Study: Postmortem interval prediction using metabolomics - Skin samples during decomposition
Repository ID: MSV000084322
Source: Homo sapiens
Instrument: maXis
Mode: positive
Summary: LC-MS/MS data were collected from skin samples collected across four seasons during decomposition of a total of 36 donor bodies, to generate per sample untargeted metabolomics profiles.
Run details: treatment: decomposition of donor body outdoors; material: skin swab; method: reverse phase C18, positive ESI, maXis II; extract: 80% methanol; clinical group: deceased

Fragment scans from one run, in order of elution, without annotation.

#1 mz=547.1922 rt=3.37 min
233.069 | 12; 305.121 | 6; 337.105 | 100; 338.108 | 19

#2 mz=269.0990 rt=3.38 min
105.038 | 48; 123.073 | 42; 161.131 | 40; 207.091 | 45; 207.213 | 45; 240.142 | 53; 250.104 | 64; 253.143 | 41; 253.176 | 42; 267.158 | 100

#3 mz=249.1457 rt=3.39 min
115.062 | 4; 121.099 | 4; 155.115 | 3; 176.117 | 4; 178.118 | 6; 196.052 | 6; 204.106 | 4; 216.006 | 5; 243.084 | 4; 249.145 | 100

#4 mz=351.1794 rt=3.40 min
181.050 | 6; 233.078 | 7; 233.109 | 6; 235.094 | 38; 277.110 | 8; 293.118 | 12; 348.997 | 7; 349.163 | 15; 349.189 | 12; 351.179 | 100

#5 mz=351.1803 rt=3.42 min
105.035 | 8; 233.114 | 9; 235.090 | 34; 277.106 | 11; 293.131 | 15; 333.206 | 7; 349.123 | 14; 349.158 | 19; 349.205 | 16; 351.176 | 100

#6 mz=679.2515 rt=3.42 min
335.174 | 4; 337.103 | 52; 338.108 | 12; 365.135 | 100; 366.136 | 21; 367.136 | 6

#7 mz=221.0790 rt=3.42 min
99.079 | 24; 117.051 | 30; 150.061 | 33; 150.128 | 33; 176.116 | 41; 178.081 | 25; 196.007 | 27; 204.086 | 54; 205.133 | 27; 221.076 | 100

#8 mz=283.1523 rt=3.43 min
95.087 | 29; 163.146 | 30; 183.103 | 21; 217.082 | 24; 237.058 | 18; 247.240 | 25; 265.138 | 26; 265.158 | 18; 266.151 | 31; 283.150 | 100

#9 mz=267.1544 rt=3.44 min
95.088 | 11; 163.074 | 13; 189.093 | 11; 199.105 | 14; 210.096 | 20; 217.086 | 11; 221.078 | 11; 233.165 | 12; 251.185 | 12; 267.155 | 100

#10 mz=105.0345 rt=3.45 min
105.006 | 17; 105.034 | 100; 105.070 | 59; 105.469 | 3

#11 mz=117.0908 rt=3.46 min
89.060 | 24; 117.092 | 100

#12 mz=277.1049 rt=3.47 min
98.981 | 54; 99.079 | 59; 110.109 | 59; 163.016 | 49; 172.843 | 46; 207.082 | 44; 213.136 | 44; 225.047 | 53; 230.956 | 100; 243.019 | 50

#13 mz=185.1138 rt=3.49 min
81.069 | 7; 97.103 | 24; 113.059 | 7; 139.106 | 22; 140.119 | 7; 150.073 | 6; 163.111 | 15; 167.102 | 8; 181.073 | 7; 185.113 | 100

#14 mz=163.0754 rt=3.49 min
103.049 | 9; 104.865 | 13; 105.008 | 12; 105.027 | 14; 106.039 | 8; 163.073 | 100

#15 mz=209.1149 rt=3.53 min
99.072 | 3; 105.033 | 8; 149.043 | 7; 149.060 | 12; 153.074 | 3; 164.104 | 3; 189.042 | 2; 191.156 | 3; 192.150 | 3; 209.114 | 100

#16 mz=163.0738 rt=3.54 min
101.100 | 23; 105.035 | 42; 107.071 | 4; 163.073 | 100

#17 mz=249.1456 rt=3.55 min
151.115 | 5; 172.074 | 7; 173.069 | 5; 173.132 | 4; 174.091 | 4; 176.056 | 4; 207.098 | 6; 228.054 | 5; 233.180 | 6; 249.145 | 100

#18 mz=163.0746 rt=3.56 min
97.985 | 14; 105.034 | 42; 106.085 | 3; 127.101 | 6; 131.047 | 8; 163.071 | 100

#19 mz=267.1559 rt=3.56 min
123.006 | 9; 123.079 | 8; 135.060 | 8; 141.055 | 9; 155.030 | 9; 170.057 | 21; 173.141 | 10; 207.101 | 9; 249.136 | 9; 267.154 | 100

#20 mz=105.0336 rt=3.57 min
105.035 | 100; 105.067 | 11

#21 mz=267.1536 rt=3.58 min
85.098 | 52; 95.083 | 59; 108.078 | 50; 153.091 | 47; 158.992 | 49; 187.091 | 43; 203.145 | 72; 239.162 | 44; 249.113 | 81; 249.152 | 100

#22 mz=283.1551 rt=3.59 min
81.074 | 57; 93.074 | 46; 137.066 | 35; 245.155 | 55; 247.245 | 60; 248.268 | 39; 265.216 | 52; 265.256 | 100; 266.251 | 44; 281.143 | 49

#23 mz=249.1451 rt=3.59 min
132.828 | 10; 161.101 | 8; 161.121 | 9; 169.121 | 9; 184.949 | 10; 189.050 | 8; 233.115 | 16; 235.014 | 9; 245.116 | 12; 249.145 | 100

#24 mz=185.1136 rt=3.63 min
111.044 | 11; 122.063 | 10; 139.111 | 21; 163.113 | 27; 167.085 | 4; 169.127 | 11; 181.122 | 14; 185.115 | 100

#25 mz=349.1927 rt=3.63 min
98.967 | 6; 151.081 | 6; 193.126 | 6; 207.133 | 7; 257.174 | 7; 289.114 | 7; 347.102 | 8; 347.141 | 18; 347.185 | 7; 349.198 | 100

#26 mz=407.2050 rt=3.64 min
166.098 | 8; 167.070 | 12; 213.103 | 9; 245.140 | 10; 251.129 | 12; 286.064 | 8; 373.125 | 8; 391.202 | 11; 405.186 | 21; 407.205 | 100

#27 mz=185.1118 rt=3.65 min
85.066 | 11; 109.098 | 14; 121.061 | 8; 128.950 | 7; 139.109 | 13; 163.117 | 13; 167.066 | 6; 167.103 | 21; 167.145 | 7; 185.112 | 100

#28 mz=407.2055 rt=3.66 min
157.104 | 7; 161.104 | 7; 195.098 | 7; 233.066 | 7; 249.109 | 6; 251.131 | 20; 405.104 | 8; 405.185 | 17; 405.249 | 7; 407.205 | 100

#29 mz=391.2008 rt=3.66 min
180.097 | 51; 193.079 | 55; 203.089 | 64; 204.096 | 56; 213.115 | 58; 233.117 | 61; 251.116 | 81; 373.181 | 91; 389.143 | 100; 389.185 | 97

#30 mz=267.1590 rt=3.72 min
105.043 | 100; 163.098 | 56; 170.086 | 64; 171.025 | 58; 206.134 | 47; 209.119 | 52; 209.165 | 55; 223.127 | 48; 235.063 | 58; 261.092 | 60

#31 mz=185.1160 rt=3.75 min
99.043 | 18; 113.054 | 13; 126.955 | 24; 148.100 | 17; 149.122 | 9; 151.078 | 11; 163.116 | 16; 168.113 | 14; 169.124 | 11; 185.115 | 100

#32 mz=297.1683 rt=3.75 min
95.088 | 92; 123.050 | 52; 149.125 | 55; 163.084 | 54; 179.082 | 52; 194.154 | 56; 209.110 | 73; 235.090 | 60; 277.154 | 70; 295.143 | 100

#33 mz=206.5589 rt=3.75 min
105.037 | 100; 147.105 | 61; 160.989 | 89; 203.092 | 61

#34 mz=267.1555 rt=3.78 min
99.043 | 11; 125.059 | 14; 149.091 | 13; 161.087 | 11; 249.089 | 13; 249.117 | 12; 251.131 | 11; 251.203 | 11; 261.100 | 11; 267.153 | 100

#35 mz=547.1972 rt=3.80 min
233.078 | 16; 337.105 | 100; 338.108 | 13

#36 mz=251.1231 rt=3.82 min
109.104 | 8; 113.024 | 8; 161.123 | 7; 175.112 | 9; 211.089 | 6; 233.088 | 6; 247.024 | 6; 249.038 | 6; 249.141 | 11; 251.124 | 100

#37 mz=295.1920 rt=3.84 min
107.077 | 37; 125.100 | 32; 153.057 | 25; 209.113 | 100; 219.142 | 33; 277.173 | 26; 277.205 | 40; 293.108 | 27; 293.179 | 31; 295.196 | 73

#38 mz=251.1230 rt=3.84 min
139.030 | 76; 145.106 | 62; 149.073 | 58; 176.106 | 58; 189.122 | 58; 191.102 | 100; 194.101 | 46; 233.143 | 57; 235.174 | 71; 247.048 | 60

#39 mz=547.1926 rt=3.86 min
233.078 | 13; 337.104 | 100; 338.108 | 16; 339.111 | 4

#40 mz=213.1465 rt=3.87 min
98.056 | 13; 99.082 | 9; 106.037 | 7; 124.087 | 10; 126.103 | 7; 150.066 | 9; 153.092 | 11; 168.140 | 8; 195.138 | 16; 213.145 | 100

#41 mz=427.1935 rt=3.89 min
187.096 | 3; 189.089 | 4; 233.076 | 4; 258.093 | 3; 267.119 | 3; 411.210 | 5; 425.203 | 9; 425.215 | 10; 425.252 | 7; 427.195 | 100

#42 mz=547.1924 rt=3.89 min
233.076 | 12; 285.072 | 4; 337.047 | 9; 337.105 | 100; 338.103 | 24

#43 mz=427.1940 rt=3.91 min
95.047 | 12; 111.081 | 14; 161.061 | 14; 179.099 | 13; 239.125 | 12; 291.121 | 15; 345.186 | 15; 348.216 | 11; 425.215 | 100; 427.196 | 68

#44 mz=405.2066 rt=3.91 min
141.092 | 65; 163.080 | 68; 189.113 | 61; 227.126 | 100; 228.130 | 59; 243.124 | 81; 385.206 | 64; 387.207 | 98; 388.215 | 88; 403.198 | 61

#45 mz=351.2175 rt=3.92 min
99.070 | 21; 149.051 | 22; 207.108 | 25; 208.110 | 22; 232.883 | 22; 267.126 | 25; 316.189 | 30; 349.124 | 32; 349.166 | 87; 349.198 | 100

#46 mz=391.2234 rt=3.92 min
129.095 | 15; 231.116 | 21; 245.122 | 12; 245.144 | 17; 355.200 | 20; 373.161 | 20; 373.219 | 100; 374.182 | 10; 374.219 | 15; 389.183 | 17

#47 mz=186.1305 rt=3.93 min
115.038 | 31; 121.107 | 17; 127.075 | 16; 145.110 | 25; 163.107 | 86; 167.114 | 27; 168.092 | 19; 181.107 | 19; 181.131 | 15; 186.134 | 100

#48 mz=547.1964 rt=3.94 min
233.077 | 16; 234.089 | 5; 261.114 | 4; 307.128 | 6; 337.102 | 100; 338.103 | 27; 339.090 | 5

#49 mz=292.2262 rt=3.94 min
127.042 | 14; 135.101 | 13; 177.015 | 14; 189.126 | 12; 193.121 | 19; 257.125 | 13; 274.205 | 30; 275.110 | 13; 275.214 | 15; 292.223 | 100

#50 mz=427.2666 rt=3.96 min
139.071 | 5; 159.100 | 5; 165.084 | 4; 205.056 | 4; 235.135 | 5; 253.043 | 4; 395.258 | 4; 425.165 | 5; 425.221 | 10; 427.265 | 100

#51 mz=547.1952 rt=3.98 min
233.080 | 13; 337.106 | 100; 338.105 | 15

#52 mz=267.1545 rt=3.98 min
81.072 | 49; 105.036 | 65; 123.083 | 58; 153.115 | 48; 157.068 | 61; 166.084 | 50; 179.133 | 58; 189.097 | 87; 249.147 | 100; 251.199 | 54

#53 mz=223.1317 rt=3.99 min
176.076 | 8; 177.060 | 7; 207.145 | 17; 217.078 | 10; 221.070 | 7; 223.128 | 100

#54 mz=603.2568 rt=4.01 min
261.108 | 26; 365.133 | 100; 366.139 | 21; 367.137 | 5

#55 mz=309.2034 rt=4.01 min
107.086 | 28; 191.072 | 31; 197.007 | 28; 209.142 | 53; 215.187 | 32; 227.158 | 37; 251.131 | 34; 291.197 | 40; 307.145 | 55; 307.191 | 100

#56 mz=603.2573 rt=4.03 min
261.111 | 31; 262.111 | 4; 365.052 | 4; 365.135 | 100; 366.140 | 21

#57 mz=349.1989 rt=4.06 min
157.082 | 3; 178.141 | 3; 183.093 | 3; 251.087 | 3; 261.114 | 3; 266.223 | 4; 277.204 | 3; 302.102 | 3; 347.187 | 4; 349.199 | 100

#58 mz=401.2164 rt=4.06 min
83.083 | 15; 105.036 | 12; 165.090 | 11; 171.103 | 10; 175.094 | 15; 189.117 | 15; 383.230 | 13; 399.258 | 13; 399.289 | 16; 401.217 | 100

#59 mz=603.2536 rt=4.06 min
261.108 | 23; 365.136 | 100; 366.137 | 22

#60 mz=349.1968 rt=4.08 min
163.075 | 11; 165.088 | 7; 197.130 | 9; 198.134 | 6; 219.046 | 6; 307.159 | 6; 311.215 | 8; 316.203 | 6; 347.183 | 6; 349.200 | 100

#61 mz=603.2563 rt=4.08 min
261.107 | 36; 365.135 | 100; 366.140 | 26; 367.135 | 6

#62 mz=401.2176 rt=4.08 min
139.080 | 13; 177.096 | 16; 189.118 | 14; 227.107 | 17; 310.128 | 14; 326.205 | 13; 347.229 | 14; 399.145 | 18; 399.308 | 22; 401.217 | 100

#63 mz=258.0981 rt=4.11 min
89.061 | 32; 106.033 | 30; 125.058 | 28; 163.076 | 52; 164.074 | 81; 197.011 | 100; 198.023 | 29; 215.027 | 47; 240.127 | 58; 240.182 | 35

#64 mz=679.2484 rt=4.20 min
337.106 | 49; 338.111 | 9; 353.235 | 4; 365.135 | 100; 366.138 | 20; 367.146 | 5

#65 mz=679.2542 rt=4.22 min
337.106 | 42; 338.111 | 9; 365.134 | 100; 366.140 | 22; 367.142 | 4

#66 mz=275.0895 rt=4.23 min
97.063 | 13; 141.048 | 17; 173.092 | 14; 229.991 | 13; 233.114 | 15; 235.103 | 15; 247.014 | 14; 253.062 | 15; 273.268 | 13; 275.093 | 100

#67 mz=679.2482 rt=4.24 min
337.103 | 50; 338.106 | 8; 365.135 | 100; 366.137 | 11

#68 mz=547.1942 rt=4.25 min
233.033 | 5; 233.076 | 9; 337.102 | 100; 338.109 | 20; 339.086 | 4

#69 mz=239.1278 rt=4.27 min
83.081 | 11; 105.027 | 14; 109.097 | 10; 115.078 | 15; 117.095 | 22; 129.092 | 9; 151.021 | 10; 160.982 | 10; 163.074 | 100; 220.193 | 9

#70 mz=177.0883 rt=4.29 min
172.017 | 6; 177.090 | 100

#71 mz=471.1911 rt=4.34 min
209.124 | 25; 227.130 | 37; 233.075 | 25; 245.066 | 43; 261.095 | 35; 261.107 | 38; 301.101 | 36; 319.096 | 37; 469.234 | 24; 471.186 | 100

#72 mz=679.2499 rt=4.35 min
337.102 | 59; 338.109 | 10; 365.135 | 100; 366.136 | 30; 367.148 | 4

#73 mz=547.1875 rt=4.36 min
233.076 | 16; 337.104 | 100; 337.970 | 4; 338.105 | 13; 545.306 | 6

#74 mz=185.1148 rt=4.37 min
126.962 | 9; 128.930 | 7; 134.871 | 4; 162.863 | 9; 167.109 | 10; 176.992 | 16; 179.004 | 8; 185.115 | 100

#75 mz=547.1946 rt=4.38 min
233.070 | 14; 337.038 | 11; 337.103 | 100; 338.106 | 27; 339.109 | 5; 527.265 | 4; 545.249 | 5; 545.277 | 4

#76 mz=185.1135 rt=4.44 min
95.014 | 15; 185.113 | 100

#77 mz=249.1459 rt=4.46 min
115.117 | 98; 125.095 | 89; 177.132 | 100; 189.116 | 54; 191.106 | 96; 233.168 | 52

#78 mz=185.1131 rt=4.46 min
88.946 | 42; 109.101 | 53; 121.104 | 100; 141.129 | 15; 161.943 | 31; 165.118 | 37; 179.106 | 44

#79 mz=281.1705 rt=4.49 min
92.059 | 4; 95.083 | 3; 99.047 | 3; 125.098 | 6; 149.135 | 3; 157.150 | 3; 219.147 | 3; 265.161 | 4; 265.246 | 4; 281.170 | 100

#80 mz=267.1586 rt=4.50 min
109.071 | 11; 113.060 | 8; 159.075 | 11; 163.116 | 8; 163.149 | 8; 169.108 | 8; 181.087 | 9; 181.102 | 8; 249.137 | 13; 267.155 | 100

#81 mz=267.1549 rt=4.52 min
105.075 | 16; 135.071 | 16; 178.101 | 13; 185.077 | 14; 193.088 | 13; 203.178 | 12; 204.106 | 15; 209.113 | 14; 232.136 | 14; 267.152 | 100

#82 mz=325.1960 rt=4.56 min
81.875 | 46; 167.111 | 56; 181.075 | 39; 208.141 | 43; 263.232 | 39; 308.197 | 54; 309.208 | 52; 323.044 | 44; 323.159 | 84; 323.186 | 100

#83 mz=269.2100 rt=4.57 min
95.081 | 24; 96.091 | 26; 189.119 | 21; 201.089 | 26; 233.152 | 34; 241.031 | 29; 247.094 | 27; 251.194 | 100; 252.210 | 65; 267.153 | 28

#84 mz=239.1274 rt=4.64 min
117.093 | 20; 118.077 | 20; 123.086 | 20; 152.113 | 26; 163.069 | 100; 175.094 | 22; 179.111 | 21; 215.076 | 21; 223.139 | 19; 223.165 | 20

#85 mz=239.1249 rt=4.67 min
95.049 | 12; 99.028 | 12; 105.034 | 24; 163.079 | 100; 165.094 | 10; 180.108 | 14; 195.107 | 15; 203.149 | 10; 223.169 | 20; 234.993 | 12

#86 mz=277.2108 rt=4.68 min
105.073 | 19; 149.138 | 33; 151.117 | 25; 159.953 | 18; 163.113 | 21; 175.065 | 23; 176.143 | 20; 190.049 | 22; 241.177 | 19; 277.213 | 100

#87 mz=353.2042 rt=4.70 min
167.079 | 23; 189.107 | 28; 197.149 | 23; 205.128 | 22; 222.117 | 28; 333.202 | 24; 337.247 | 22; 351.110 | 27; 351.176 | 67; 351.214 | 100

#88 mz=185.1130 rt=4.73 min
116.965 | 67; 139.113 | 97; 149.131 | 41; 156.104 | 100; 167.070 | 90; 167.132 | 60; 167.153 | 79

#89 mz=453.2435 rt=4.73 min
181.124 | 6; 227.134 | 9; 231.128 | 7; 249.114 | 7; 267.123 | 7; 387.252 | 7; 451.170 | 6; 451.231 | 11; 451.268 | 11; 453.246 | 100

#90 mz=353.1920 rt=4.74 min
109.093 | 29; 125.093 | 31; 167.106 | 20; 181.089 | 32; 184.100 | 22; 211.150 | 21; 351.127 | 22; 351.156 | 38; 351.200 | 100; 351.229 | 73

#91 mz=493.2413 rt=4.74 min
177.045 | 4; 234.190 | 5; 295.010 | 5; 307.146 | 6; 337.103 | 9; 455.085 | 4; 455.274 | 5; 491.214 | 10; 491.296 | 9; 493.241 | 100

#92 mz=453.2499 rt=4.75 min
227.128 | 41; 229.156 | 28; 239.111 | 27; 242.204 | 27; 295.197 | 31; 302.192 | 25; 321.166 | 25; 451.097 | 28; 451.211 | 39; 451.247 | 100

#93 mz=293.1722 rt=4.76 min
109.064 | 23; 123.042 | 19; 139.110 | 24; 189.120 | 20; 249.210 | 20; 275.200 | 21; 277.220 | 51; 291.167 | 21; 291.197 | 19; 293.172 | 100

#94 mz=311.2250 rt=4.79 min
95.050 | 40; 107.083 | 47; 179.181 | 41; 265.207 | 41; 277.211 | 67; 278.073 | 42; 293.220 | 100; 295.212 | 73; 309.158 | 95; 309.192 | 84

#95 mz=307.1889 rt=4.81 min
171.111 | 20; 176.117 | 19; 177.127 | 22; 185.096 | 22; 187.157 | 22; 210.102 | 19; 215.173 | 18; 271.161 | 19; 289.186 | 23; 307.186 | 100

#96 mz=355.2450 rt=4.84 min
137.107 | 9; 139.078 | 10; 165.105 | 10; 189.085 | 10; 194.091 | 9; 217.103 | 9; 289.109 | 12; 291.206 | 12; 319.218 | 9; 353.223 | 100

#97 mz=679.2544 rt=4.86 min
337.104 | 52; 338.108 | 12; 365.065 | 5; 365.134 | 100; 366.137 | 23; 367.143 | 4

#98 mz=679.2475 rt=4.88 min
337.102 | 39; 338.107 | 8; 365.036 | 4; 365.135 | 100; 366.139 | 20

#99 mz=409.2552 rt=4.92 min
95.052 | 3; 177.078 | 2; 213.035 | 3; 256.145 | 3; 375.191 | 2; 375.237 | 4; 393.266 | 4; 407.197 | 6; 407.238 | 6; 409.253 | 100

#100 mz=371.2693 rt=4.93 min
97.102 | 22; 169.118 | 27; 211.008 | 17; 229.146 | 34; 263.229 | 27; 351.248 | 28; 353.176 | 15; 355.220 | 21; 369.238 | 28; 371.275 | 100
